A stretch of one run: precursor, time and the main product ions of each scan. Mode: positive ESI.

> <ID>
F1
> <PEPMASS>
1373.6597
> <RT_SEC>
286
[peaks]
(212.103 223)
(229.154 241)
(440.251 654)
(441.252 185)
(553.343 176)
(821.327 137)
(916.412 159)
(934.416 522)
(935.421 232)
(1373.659 999)
//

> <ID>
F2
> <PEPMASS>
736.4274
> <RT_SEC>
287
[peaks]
(200.139 135)
(213.123 999)
(214.126 81)
(217.134 126)
(229.154 150)
(245.126 163)
(308.202 68)
(340.139 59)
(360.197 156)
(620.344 69)
//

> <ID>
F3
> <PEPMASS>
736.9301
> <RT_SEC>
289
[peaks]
(116.071 122)
(185.165 151)
(213.124 999)
(213.158 129)
(217.133 283)
(229.155 117)
(245.129 354)
(263.136 109)
(360.193 365)
(523.257 118)
//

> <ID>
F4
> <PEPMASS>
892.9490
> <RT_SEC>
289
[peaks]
(222.127 103)
(226.121 110)
(326.205 159)
(331.159 165)
(428.212 999)
(429.225 173)
(530.782 92)
(624.237 94)
(643.329 171)
(684.352 197)
//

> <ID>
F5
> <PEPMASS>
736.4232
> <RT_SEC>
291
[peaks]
(116.070 172)
(185.165 324)
(213.123 978)
(213.161 243)
(217.133 420)
(245.128 999)
(261.123 209)
(263.140 236)
(360.192 539)
(523.259 164)
//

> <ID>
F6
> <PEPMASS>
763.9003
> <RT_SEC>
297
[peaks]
(147.073 82)
(230.106 73)
(244.128 999)
(245.129 220)
(252.141 85)
(253.134 61)
(365.212 143)
(609.341 67)
(610.345 63)
(656.325 105)
//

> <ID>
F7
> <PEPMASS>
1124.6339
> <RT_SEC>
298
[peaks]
(455.263 98)
(472.240 108)
(583.323 330)
(584.325 115)
(781.458 521)
(782.462 242)
(926.496 978)
(927.499 483)
(928.500 146)
(1124.629 999)
//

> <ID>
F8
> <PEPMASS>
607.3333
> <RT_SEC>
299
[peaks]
(136.076 250)
(155.080 136)
(183.146 150)
(185.163 130)
(213.087 218)
(213.160 157)
(230.113 999)
(245.125 207)
(337.223 396)
(365.218 234)
//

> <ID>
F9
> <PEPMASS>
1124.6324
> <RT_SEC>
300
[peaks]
(455.263 127)
(472.239 108)
(583.322 393)
(584.325 130)
(781.456 509)
(782.458 225)
(926.493 999)
(927.496 520)
(928.499 147)
(1124.628 848)
//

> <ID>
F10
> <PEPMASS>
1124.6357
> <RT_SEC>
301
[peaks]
(455.266 138)
(472.241 104)
(583.326 382)
(584.329 143)
(781.461 504)
(782.465 236)
(926.500 999)
(927.503 497)
(928.509 143)
(1124.635 730)
//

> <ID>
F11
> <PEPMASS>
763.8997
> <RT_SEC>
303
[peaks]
(147.078 108)
(211.144 81)
(227.103 139)
(230.113 140)
(244.129 999)
(245.131 146)
(337.220 136)
(360.192 113)
(365.219 128)
(656.325 82)
//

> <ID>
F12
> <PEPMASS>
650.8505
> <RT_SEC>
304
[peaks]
(136.074 174)
(173.126 251)
(183.150 223)
(201.123 634)
(230.113 999)
(300.193 419)
(337.219 356)
(365.220 493)
(399.206 164)
(594.327 238)
//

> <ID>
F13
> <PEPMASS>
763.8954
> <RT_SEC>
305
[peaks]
(147.073 112)
(217.137 138)
(226.120 98)
(227.098 90)
(229.155 138)
(244.128 999)
(245.127 136)
(326.204 198)
(337.225 224)
(360.178 91)
//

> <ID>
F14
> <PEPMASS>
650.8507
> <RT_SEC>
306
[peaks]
(155.078 389)
(173.129 425)
(183.149 544)
(201.123 804)
(213.088 407)
(217.127 284)
(230.112 999)
(245.126 384)
(252.133 348)
(365.217 370)
//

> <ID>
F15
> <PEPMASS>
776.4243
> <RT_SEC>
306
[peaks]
(197.130 132)
(230.113 138)
(244.129 136)
(245.113 999)
(296.196 186)
(331.159 205)
(455.270 147)
(583.326 344)
(707.421 93)
(725.426 225)
//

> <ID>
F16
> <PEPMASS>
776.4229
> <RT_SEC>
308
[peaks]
(230.113 166)
(245.113 999)
(246.115 135)
(331.163 140)
(342.179 117)
(455.264 131)
(583.323 397)
(584.324 128)
(707.407 123)
(725.413 189)
//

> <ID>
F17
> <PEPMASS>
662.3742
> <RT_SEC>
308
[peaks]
(245.113 999)
(246.114 168)
(298.172 139)
(342.183 137)
(397.243 134)
(455.267 129)
(496.311 229)
(497.317 107)
(583.319 260)
(622.031 165)
//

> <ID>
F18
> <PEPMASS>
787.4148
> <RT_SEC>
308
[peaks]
(230.113 642)
(245.114 999)
(246.119 164)
(296.195 139)
(331.158 109)
(344.179 123)
(397.248 168)
(583.321 159)
(644.011 124)
(725.424 130)
//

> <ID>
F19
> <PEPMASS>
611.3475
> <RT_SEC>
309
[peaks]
(169.134 117)
(197.130 359)
(217.134 170)
(245.113 999)
(296.199 249)
(342.178 235)
(395.268 123)
(455.268 206)
(492.316 118)
(583.322 222)
//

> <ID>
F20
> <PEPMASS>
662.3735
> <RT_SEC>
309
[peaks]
(199.108 115)
(245.113 999)
(296.199 95)
(298.180 200)
(342.181 107)
(397.246 149)
(455.268 130)
(496.312 157)
(583.325 196)
(622.024 85)
//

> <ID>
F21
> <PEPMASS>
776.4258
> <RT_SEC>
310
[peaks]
(230.115 363)
(245.112 999)
(296.193 207)
(331.160 174)
(342.180 249)
(395.259 143)
(455.263 184)
(583.322 352)
(707.405 219)
(725.416 232)
//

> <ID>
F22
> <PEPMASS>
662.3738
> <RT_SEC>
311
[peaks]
(230.113 178)
(244.131 137)
(245.114 999)
(246.114 118)
(342.179 163)
(397.249 187)
(496.309 324)
(497.315 151)
(583.320 322)
(622.025 184)
//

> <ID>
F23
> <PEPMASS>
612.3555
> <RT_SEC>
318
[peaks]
(171.148 443)
(199.108 487)
(199.143 999)
(227.100 424)
(245.123 318)
(342.180 364)
(344.183 663)
(455.265 494)
(583.325 646)
(584.328 284)
//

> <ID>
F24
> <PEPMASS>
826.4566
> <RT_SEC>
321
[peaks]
(227.105 356)
(230.115 423)
(344.181 999)
(583.324 385)
(584.328 233)
(608.354 212)
(707.402 281)
(708.417 206)
(725.419 392)
(726.420 207)
//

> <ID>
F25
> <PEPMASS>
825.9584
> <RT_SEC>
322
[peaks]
(197.129 231)
(199.105 285)
(227.105 374)
(230.115 360)
(331.158 228)
(344.183 999)
(345.188 246)
(583.322 618)
(707.405 226)
(725.417 447)
//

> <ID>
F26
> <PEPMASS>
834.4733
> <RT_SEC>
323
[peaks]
(197.127 206)
(199.111 304)
(227.105 274)
(230.115 563)
(296.194 270)
(331.164 192)
(344.180 999)
(583.325 527)
(584.329 191)
(725.424 367)
//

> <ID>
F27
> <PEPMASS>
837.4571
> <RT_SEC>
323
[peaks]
(197.128 271)
(227.101 768)
(230.111 875)
(296.197 298)
(331.168 374)
(344.182 999)
(583.325 345)
(626.352 414)
(707.397 289)
(725.421 488)
//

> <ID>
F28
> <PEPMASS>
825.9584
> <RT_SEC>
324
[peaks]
(197.129 275)
(199.108 267)
(227.102 331)
(229.117 266)
(230.114 307)
(296.194 297)
(344.182 999)
(583.321 489)
(584.325 289)
(725.419 393)
//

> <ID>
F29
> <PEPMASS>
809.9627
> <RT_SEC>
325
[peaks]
(200.144 67)
(228.137 70)
(229.156 80)
(263.138 528)
(264.148 100)
(360.191 999)
(361.197 274)
(459.261 91)
(638.344 96)
(644.012 90)
//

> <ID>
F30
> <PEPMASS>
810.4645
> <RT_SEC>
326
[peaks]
(169.134 72)
(197.135 98)
(200.137 162)
(263.135 367)
(325.178 80)
(326.204 64)
(360.191 999)
(361.188 144)
(537.301 70)
(638.364 74)
//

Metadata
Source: Staphylococcus aureus
Acquired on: impact
Method: positive polarity, MS2
Strain: TCH1516
Medium: RPMI + 10% LB
Time: 3.5 h
Study: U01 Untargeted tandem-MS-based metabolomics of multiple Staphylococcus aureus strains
